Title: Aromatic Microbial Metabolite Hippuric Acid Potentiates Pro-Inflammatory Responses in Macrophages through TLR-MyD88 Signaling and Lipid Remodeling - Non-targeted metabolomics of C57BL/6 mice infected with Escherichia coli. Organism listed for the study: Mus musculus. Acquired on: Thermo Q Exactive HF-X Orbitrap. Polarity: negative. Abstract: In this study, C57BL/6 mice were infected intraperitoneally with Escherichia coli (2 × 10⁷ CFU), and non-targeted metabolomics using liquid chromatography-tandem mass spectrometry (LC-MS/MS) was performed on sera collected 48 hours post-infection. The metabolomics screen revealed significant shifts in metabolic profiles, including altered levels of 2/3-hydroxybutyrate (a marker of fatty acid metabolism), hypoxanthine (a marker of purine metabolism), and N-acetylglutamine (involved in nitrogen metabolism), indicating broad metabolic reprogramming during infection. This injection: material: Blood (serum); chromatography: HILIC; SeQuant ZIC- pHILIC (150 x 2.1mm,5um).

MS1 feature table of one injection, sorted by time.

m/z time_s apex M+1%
284.8985 977 2.8e5 -
840.7011 977 2.7e5 -
734.7368 977 2.4e5 -
646.7663 977 2.4e5 -
699.7484 977 2.3e5 -
666.7627 977 1.7e5 -
507.8151 977 1.5e5 -
163.1128 977 1.1e5 -
244.9059 978 4.2e6 -
178.9340 978 2.1e6 -
628.7715 978 4.4e5 -
593.7839 978 2.9e5 -
681.7541 978 1.9e5 -
222.9240 978 1.7e5 -
654.7533 978 1.7e5 -
560.7977 978 1.6e5 -
180.9323 978 1.4e5 -
575.7889 978 1.2e5 -
348.8686 978 1.1e5 -
143.1078 979 4.8e6 -
416.8422 979 2.1e6 4
434.8368 979 4.9e5 -
381.8545 979 3.8e5 -
363.8601 979 3.6e5 -
454.8331 979 3.3e5 -
174.9521 979 2.7e5 -
383.8563 979 2.7e5 -
601.7711 979 2.2e5 -
529.8105 979 2.2e5 -
156.9519 979 2.2e5 -
161.9576 979 2.1e5 -
680.7341 979 1.5e5 -
621.7669 979 1.4e5 -
541.7844 979 1.3e5 -
266.9139 979 1.3e5 -
603.7725 979 1.1e5 -
480.8148 979 1.1e5 -
115.0764 981 4.9e6 -
138.9415 981 3.3e6 -
182.9314 981 2.5e6 -
